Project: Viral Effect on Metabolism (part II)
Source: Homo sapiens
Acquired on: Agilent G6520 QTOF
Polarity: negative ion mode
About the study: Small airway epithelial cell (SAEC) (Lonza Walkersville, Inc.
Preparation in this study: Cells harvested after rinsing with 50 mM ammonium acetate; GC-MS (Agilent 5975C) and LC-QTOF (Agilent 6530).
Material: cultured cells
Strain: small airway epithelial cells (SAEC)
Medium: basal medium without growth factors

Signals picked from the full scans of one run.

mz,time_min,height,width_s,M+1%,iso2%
847.923,9.78,1.2e3,45,-,-
791.960,9.78,1.1e3,42,-,-
311.168,9.78,1.1e3,57,-,-
760.715,9.78,1.1e3,19,-,-
845.156,9.78,1.0e3,26,-,-
527.122,9.80,2.7e3,27,-,-
729.240,9.80,2.6e3,41,-,-
231.062,9.80,2.5e3,44,-,-
646.794,9.80,2.0e3,41,-,-
962.837,9.80,1.9e3,43,-,-
1110.996,9.80,1.4e3,52,-,-
225.081,9.80,1.3e3,26,-,-
746.976,9.80,1.2e3,55,-,-
792.956,9.81,2.1e3,52,-,-
585.077,9.81,1.6e3,32,-,-
1105.004,9.81,1.4e3,52,-,-
789.194,9.81,1.4e3,27,-,-
309.081,9.81,1.3e3,27,-,-
877.164,9.83,3.6e3,71,-,-
162.839,9.83,2.5e3,86,-,-
197.807,9.83,2.3e3,111,-,-
199.804,9.83,1.3e3,104,-,-
937.121,9.83,1.2e3,53,-,-
491.145,9.83,1.2e3,37,-,-
209.077,9.85,2.6e3,36,-,-
789.964,9.85,1.8e3,48,-,-
134.896,9.85,1.6e3,9,-,-
187.991,9.85,1.2e3,51,-,-
412.205,9.85,1.2e3,35,-,-
932.130,9.86,2.5e3,64,-,-
146.048,9.86,1.7e3,17,-,-
1168.955,9.86,1.6e3,50,-,-
457.157,9.86,1.2e3,8,-,-
559.125,9.88,3.0e3,80,-,-
471.925,9.88,2.0e3,49,-,-
631.058,9.88,1.7e3,83,-,-
618.085,9.88,1.7e3,64,-,-
1053.038,9.88,1.6e3,56,-,-
447.179,9.88,1.6e3,37,-,-
847.155,9.88,1.3e3,36,-,-
494.963,9.88,1.2e3,69,-,-
706.993,9.88,1.2e3,305,-,-
734.002,9.90,1.5e3,57,-,-
687.020,9.90,1.4e3,80,-,-
1052.041,9.90,1.3e3,53,-,-
253.073,9.90,1.2e3,11,-,-
428.935,9.90,1.1e3,9,-,-
1108.999,9.91,2.8e3,50,-,-
522.280,9.91,1.2e3,22,-,-
118.970,9.93,3.0e3,59,-,-
435.005,9.93,2.3e3,50,-,-
186.043,9.93,1.9e3,32,-,-
490.905,9.93,1.8e3,54,-,-
437.006,9.93,1.4e3,24,-,-
499.365,9.93,1.1e3,18,-,-
185.994,9.95,3.3e3,52,-,-
731.236,9.95,1.4e3,50,-,-
878.166,9.95,1.2e3,66,-,-
494.967,9.95,1.1e3,13,-,-
432.947,9.96,2.8e3,55,-,-
992.086,9.96,2.1e3,63,-,-
931.362,9.96,1.4e3,76,-,-
436.941,9.96,1.3e3,42,-,-
335.068,9.96,1.1e3,22,-,-
1191.208,9.98,3.3e3,67,49,-
318.038,9.98,2.6e3,78,-,-
693.027,9.98,2.2e3,26,-,-
1010.030,9.98,1.6e3,82,-,-
518.929,9.98,1.4e3,19,-,-
378.984,9.98,1.3e3,14,-,-
233.001,9.98,1.2e3,43,-,-
416.971,9.98,1.1e3,9,-,-
211.072,9.98,1.0e3,7,-,-
434.945,10.00,2.9e3,56,-,-
146.982,10.00,2.5e3,35,-,-
446.074,10.00,1.6e3,61,-,-
516.936,10.00,1.4e3,22,-,-
517.008,10.00,1.1e3,13,-,-
458.976,10.01,2.5e3,19,-,-
1136.250,10.01,2.3e3,73,93,-
752.985,10.01,1.4e3,15,-,-
777.008,10.01,1.2e3,8,-,-
750.985,10.01,1.2e3,19,-,-
275.047,10.01,1.1e3,15,-,-
459.052,10.03,3.4e3,26,-,-
637.095,10.03,3.1e3,5,-,-
695.028,10.03,2.5e3,21,-,-
89.025,10.03,2.0e3,31,-,-
407.063,10.03,1.7e3,17,-,-
322.081,10.03,1.2e3,6,-,-
697.027,10.03,1.0e3,15,-,-
481.034,10.05,2.1e3,16,-,-
431.107,10.05,1.9e3,10,-,-
460.970,10.05,1.6e3,14,-,-
953.108,10.05,1.5e3,6,-,-
461.049,10.05,1.5e3,21,-,-
456.992,10.05,1.3e3,30,-,-
780.028,10.05,1.2e3,307,-,-
779.012,10.05,1.2e3,7,-,-
955.108,10.05,1.2e3,8,-,-
401.023,10.06,3.1e3,13,-,-
895.149,10.06,1.9e3,9,-,-
897.154,10.06,1.8e3,10,-,-
721.052,10.06,1.8e3,9,-,-
480.957,10.06,1.5e3,13,-,-
979.138,10.06,1.1e3,15,-,-
599.094,10.06,1.1e3,21,-,-
485.010,10.06,1.1e3,14,-,-
639.107,10.06,1.1e3,5,-,-
1039.093,10.06,1.1e3,6,-,-
422.995,10.08,3.5e3,16,-,-
504.997,10.08,1.5e3,8,-,-
706.149,10.08,1.2e3,27,-,-
193.009,10.08,1.2e3,4,-,-
1157.232,10.08,1.1e3,6,-,-
222.936,10.08,1.1e3,20,-,-
304.939,10.08,1.0e3,13,-,-
371.085,10.10,2.9e3,16,-,-
483.018,10.10,2.6e3,14,-,-
663.089,10.10,2.5e3,32,-,-
923.171,10.10,1.7e3,36,-,-
662.097,10.10,1.6e3,11,-,-
741.037,10.10,1.1e3,9,-,-
403.008,10.10,1.1e3,8,-,-
565.020,10.10,1.1e3,18,-,-
921.184,10.11,2.9e3,10,-,-
1097.271,10.11,2.7e3,15,46,-
943.164,10.11,2.0e3,8,-,-
609.184,10.11,1.8e3,13,-,-
1181.257,10.11,1.7e3,26,51,-
201.034,10.11,1.6e3,10,-,-
263.013,10.11,1.5e3,7,-,-
840.233,10.11,1.4e3,5,-,-
154.943,10.11,1.3e3,50,-,-
631.164,10.11,1.1e3,11,-,-
359.025,10.13,2.9e3,14,-,-
659.112,10.13,2.1e3,17,-,-
705.060,10.13,1.8e3,16,-,-
515.168,10.13,1.6e3,5,-,-
462.988,10.13,1.6e3,10,-,-
1099.286,10.13,1.5e3,13,-,-
965.137,10.13,1.5e3,22,-,-
235.182,10.13,1.3e3,6,-,-
129.089,10.13,1.3e3,74,-,-
439.041,10.13,1.2e3,9,-,-
394.995,10.13,1.1e3,14,-,-
663.162,10.15,1.4e3,4,-,-
241.091,10.16,1.9e3,28,-,-
435.172,10.16,1.0e3,8,-,-
650.302,10.18,1.4e3,55,-,-
1169.460,10.18,1.2e3,39,-,-
219.081,10.18,1.1e3,8,-,-
255.107,10.20,3.3e3,51,-,-
840.252,10.20,1.6e3,25,-,-
417.069,10.20,1.6e3,34,-,-
841.232,10.20,1.0e3,7,-,-
693.266,10.21,2.4e3,34,-,-
587.080,10.21,2.1e3,76,-,-
1183.246,10.21,1.3e3,33,58,-
301.079,10.21,1.2e3,14,-,-
768.139,10.21,1.0e3,10,-,-
492.102,10.21,1.0e3,9,-,-
921.205,10.23,2.3e3,6,-,-
271.084,10.25,1.8e3,69,-,-
455.165,10.25,1.8e3,37,-,-
236.077,10.25,1.5e3,6,-,-
424.081,10.26,2.9e3,37,-,-
501.171,10.26,2.8e3,71,-,-
765.160,10.26,2.2e3,25,-,-
419.056,10.26,2.2e3,19,-,-
849.144,10.26,1.7e3,31,-,-
439.050,10.26,1.1e3,10,-,-
281.098,10.28,2.4e3,28,-,-
909.381,10.28,1.6e3,58,-,-
211.061,10.28,1.3e3,30,-,-
953.346,10.28,1.1e3,19,-,-
566.106,10.28,1.0e3,24,-,-
743.177,10.30,2.7e3,27,-,-
195.085,10.30,1.7e3,20,-,-
782.234,10.30,1.6e3,31,-,-
479.180,10.30,1.4e3,13,-,-
1099.301,10.30,1.4e3,21,-,-
1027.220,10.30,1.3e3,26,-,-
343.073,10.31,3.5e3,40,-,-
484.101,10.31,2.3e3,36,-,-
789.120,10.31,2.0e3,27,41,-
322.087,10.31,2.0e3,36,-,-
195.082,10.31,1.5e3,16,-,-
841.249,10.31,1.2e3,19,-,-
427.028,10.31,1.0e3,20,-,-
996.353,10.33,2.2e3,36,-,-
943.216,10.33,1.5e3,11,-,-
178.056,10.33,1.3e3,58,-,-
715.245,10.33,1.3e3,33,-,-
1121.316,10.33,1.2e3,22,-,-
775.227,10.33,1.1e3,19,-,-
60.017,10.33,1.0e3,22,-,-
887.195,10.35,2.1e3,35,-,-
209.069,10.35,1.5e3,17,-,-
690.394,10.35,1.4e3,11,-,-
